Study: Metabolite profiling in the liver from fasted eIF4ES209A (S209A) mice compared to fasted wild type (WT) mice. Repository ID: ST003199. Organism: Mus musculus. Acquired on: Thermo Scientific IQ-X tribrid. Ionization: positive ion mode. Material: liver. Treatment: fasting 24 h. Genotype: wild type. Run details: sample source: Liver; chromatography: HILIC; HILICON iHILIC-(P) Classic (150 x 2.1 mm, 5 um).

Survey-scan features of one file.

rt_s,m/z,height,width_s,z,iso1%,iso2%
400,284.099,3.6e4,12,-,-,-
400,248.163,3.3e4,9,-,-,-
400,231.124,3.2e4,26,-,-,-
402,250.051,4.1e5,29,-,-,-
402,87.044,4.0e5,5,-,-,-
402,380.167,3.6e5,8,-,-,-
402,369.214,3.4e5,8,-,-,-
402,101.071,2.4e5,20,-,-,-
402,83.060,1.7e5,9,-,-,-
402,402.148,1.7e5,6,-,-,-
402,172.116,1.4e5,23,-,-,-
402,206.140,1.2e5,27,-,-,-
402,220.118,1.2e5,8,-,-,-
402,239.139,1.2e5,20,-,-,-
402,370.247,1.2e5,14,-,-,-
402,388.174,1.2e5,6,-,-,-
402,309.129,1.1e5,8,-,-,-
402,194.154,1.0e5,23,-,-,-
402,169.134,9.8e4,24,-,-,-
402,806.569,9.7e4,24,1,42,-
402,130.086,9.7e4,27,-,-,-
402,486.281,9.3e4,6,-,-,-
402,112.051,9.1e4,24,-,-,-
402,255.091,8.9e4,22,-,-,-
402,312.193,8.6e4,23,-,-,-
402,166.086,8.5e4,23,-,-,-
402,423.183,8.3e4,17,-,-,-
402,288.203,7.8e4,9,-,-,-
402,400.245,7.7e4,17,-,-,-
402,324.149,7.6e4,22,-,-,-
402,310.202,7.0e4,21,-,-,-
402,200.184,6.5e4,14,-,-,-
402,257.150,6.0e4,21,-,-,-
402,143.082,5.9e4,20,-,-,-
402,116.107,5.8e4,9,-,-,-
402,114.091,5.7e4,22,-,-,-
402,126.055,5.6e4,23,-,-,-
402,241.155,5.6e4,23,-,-,-
402,127.087,5.3e4,11,-,-,-
402,146.093,5.3e4,11,-,-,-
402,219.098,5.3e4,6,-,-,-
402,759.573,5.2e4,6,-,-,-
402,113.071,5.0e4,24,-,-,-
402,105.068,4.7e4,11,-,-,-
402,218.139,4.6e4,18,-,-,-
402,142.086,4.6e4,21,-,-,-
402,208.128,3.8e4,17,-,-,-
402,120.102,3.0e4,24,-,-,-
403,178.107,3.2e5,9,-,-,-
403,298.142,1.9e5,8,-,-,-
403,196.074,1.4e5,8,-,-,-
403,147.076,1.0e5,20,-,-,-
403,212.105,9.8e4,38,-,-,-
403,471.185,9.6e4,8,-,-,-
403,189.114,8.9e4,22,-,-,-
403,194.118,8.1e4,23,-,-,-
403,330.204,7.5e4,8,-,-,-
403,175.127,6.0e4,9,-,-,-
403,113.107,5.9e4,21,-,-,-
403,365.208,5.2e4,11,-,-,-
403,70.065,5.0e4,17,-,-,-
403,383.219,4.2e4,18,-,-,-
403,138.055,3.7e4,23,-,-,-
403,127.073,3.3e4,21,-,-,-
403,496.340,3.3e4,18,-,-,-
403,231.143,3.0e4,20,-,-,-
403,150.055,2.8e4,22,-,-,-
405,291.155,3.9e5,9,1,16,-
405,118.091,1.9e5,8,-,-,-
405,190.119,1.4e5,9,-,-,-
405,118.092,1.4e5,8,-,-,-
405,212.083,1.1e5,23,-,-,-
405,315.159,1.0e5,20,-,-,-
405,119.083,9.9e4,9,-,-,-
405,118.093,9.1e4,8,-,-,-
405,166.098,8.4e4,23,-,-,-
405,186.124,6.7e4,45,-,-,-
405,290.064,4.5e4,6,-,-,-
405,440.207,3.7e4,11,-,-,-
405,201.171,3.6e4,8,-,-,-
405,98.071,3.6e4,18,-,-,-
405,115.087,2.7e4,17,-,-,-
406,246.145,3.6e5,9,1,9,10
406,378.151,3.4e5,11,1,18,-
406,144.077,1.6e5,8,-,-,-
406,247.129,1.6e5,12,-,-,-
406,400.133,1.3e5,9,1,18,-
406,197.090,1.1e5,8,-,-,-
406,112.076,1.0e5,11,-,-,-
406,329.174,9.5e4,8,-,-,-
406,82.065,8.5e4,9,-,-,-
406,341.146,7.2e4,8,-,-,-
406,533.166,7.2e4,8,-,-,-
406,226.144,5.9e4,22,-,-,-
406,272.126,5.9e4,14,-,-,-
406,157.097,4.9e4,20,-,-,-
406,213.064,4.8e4,6,-,-,-
406,416.107,4.4e4,6,-,-,-
406,305.135,4.3e4,6,-,-,-
406,130.159,3.9e4,22,-,-,-
